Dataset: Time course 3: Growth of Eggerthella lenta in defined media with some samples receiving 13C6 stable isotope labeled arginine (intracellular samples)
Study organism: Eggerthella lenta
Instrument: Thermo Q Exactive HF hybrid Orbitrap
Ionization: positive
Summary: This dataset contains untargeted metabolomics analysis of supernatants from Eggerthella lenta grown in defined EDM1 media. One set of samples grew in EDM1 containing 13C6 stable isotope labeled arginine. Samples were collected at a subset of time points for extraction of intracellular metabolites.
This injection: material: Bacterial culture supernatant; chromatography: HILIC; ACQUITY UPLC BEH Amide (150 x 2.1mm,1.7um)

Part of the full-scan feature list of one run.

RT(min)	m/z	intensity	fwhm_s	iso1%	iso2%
9.43	214.9724	2.0e5	10	-	-
9.44	157.1088	5.0e5	3	-	-
9.44	197.1006	3.8e5	6	-	-
9.44	95.0493	3.6e5	11	-	-
9.44	131.1293	1.3e5	5	-	-
9.44	87.0796	1.3e5	3	-	-
9.44	87.3064	1.2e5	2	-	-
9.44	78.0422	9.1e4	6	-	-
9.44	91.0543	7.7e4	14	-	-
9.44	119.0857	7.5e4	5	-	-
9.44	523.3433	3.9e5	3	-	-
9.44	114.1027	3.2e5	3	-	-
9.44	112.0871	3.1e5	5	-	-
9.44	74.0602	2.1e5	24	-	-
9.44	73.0639	1.8e5	3	-	-
9.44	621.3197	1.4e5	5	-	-
9.44	73.0628	7.1e4	5	-	-
9.45	88.1122	6.3e4	43	-	-
9.47	308.0739	6.8e4	4	-	-
9.48	196.1804	1.7e5	6	-	-
9.48	175.1450	1.6e5	4	-	-
9.48	175.0864	9.7e4	4	-	-
9.48	146.0272	6.6e4	6	-	-
9.48	182.1905	6.2e4	2	-	-
9.48	371.2134	5.4e4	3	-	-
9.49	175.7755	1.6e5	3	-	-
9.49	174.4665	1.5e5	3	-	-
9.49	129.1137	1.2e5	4	-	-
9.49	295.0784	1.2e5	3	-	-
9.49	127.0980	9.5e4	6	-	-
9.49	159.1211	6.4e4	5	-	-
9.49	172.1532	6.2e4	5	-	-
9.49	128.1072	4.4e4	5	-	-
9.50	105.0449	2.3e5	51	-	-
9.50	85.0762	1.9e5	9	-	-
9.50	214.1124	1.7e5	5	-	-
9.50	142.0039	1.6e5	3	-	-
9.50	156.1118	6.3e4	3	-	-
9.51	214.0597	9.3e4	6	-	-
9.51	106.0864	9.2e4	5	-	-
9.51	214.1229	9.2e4	5	-	-
9.51	145.9548	8.3e4	5	-	-
9.51	142.0004	4.6e4	2	-	-
9.52	156.0846	2.4e5	2	-	-
9.52	213.2079	1.2e5	3	-	-
9.52	156.0413	8.9e4	3	-	-
9.52	196.1191	7.6e4	5	-	-
9.52	128.1183	7.3e4	17	-	-
9.52	112.0756	6.4e4	3	-	-
9.52	98.0966	4.5e4	5	-	-
9.53	129.1025	6.5e5	3	-	-
9.53	148.1102	2.9e5	3	-	-
9.53	169.0950	1.8e5	4	-	-
9.53	101.1075	1.2e5	4	-	-
9.53	102.0915	7.6e4	45	-	-
9.53	170.0271	6.7e4	5	-	-
9.54	356.0738	1.2e5	3	-	-
9.54	73.0762	6.7e4	17	-	-
9.55	116.0636	3.4e5	5	-	-
9.55	279.2030	2.2e5	3	-	-
9.55	128.0820	5.5e4	5	-	-
9.56	214.1124	2.1e5	4	-	-
9.56	115.7187	1.1e5	4	-	-
9.56	233.0223	9.9e4	6	-	-
9.56	174.1280	7.9e4	26	-	-
9.56	562.3439	7.6e4	21	-	-
9.56	232.1136	7.2e4	5	-	-
9.56	158.0963	6.6e4	11	-	-
9.56	584.3572	5.7e4	10	-	-
9.57	71.0686	4.0e5	2	-	-
9.57	74.0240	1.2e5	7	-	-
9.57	308.1931	5.3e4	8	-	-
9.58	98.0602	3.1e5	5	-	-
9.58	133.5296	2.0e5	5	-	-
9.58	132.6663	1.9e5	3	-	-
9.58	138.1142	1.4e5	4	-	-
9.58	115.7204	1.1e5	4	-	-
9.58	197.1676	6.0e4	7	-	-
9.59	155.0791	3.5e5	12	-	-
9.59	121.0875	1.5e5	4	-	-
9.59	235.0223	1.3e5	6	-	-
9.59	116.4228	1.2e5	5	-	-
9.59	319.1068	1.0e5	3	-	-
9.59	483.1231	1.0e5	6	-	-
9.59	385.1463	9.9e4	6	-	-
9.59	219.0482	6.5e4	134	-	-
9.61	321.1072	1.7e5	5	-	-
9.61	133.0714	1.5e5	7	-	-
9.61	133.5322	1.2e5	4	-	-
9.62	419.0846	6.0e4	5	-	-
9.64	141.9836	9.3e4	13	-	-
9.64	214.0612	8.9e4	7	-	-
9.64	116.9720	6.2e4	10	-	-
9.64	196.1190	5.5e4	3	-	-
9.65	214.1448	3.2e5	10	-	-
9.65	186.9813	2.6e5	9	-	-
9.65	143.9592	2.4e5	9	-	-
9.65	304.0399	1.3e5	4	-	-
9.65	161.0381	9.5e4	4	-	-
9.65	191.1145	8.2e4	3	-	-
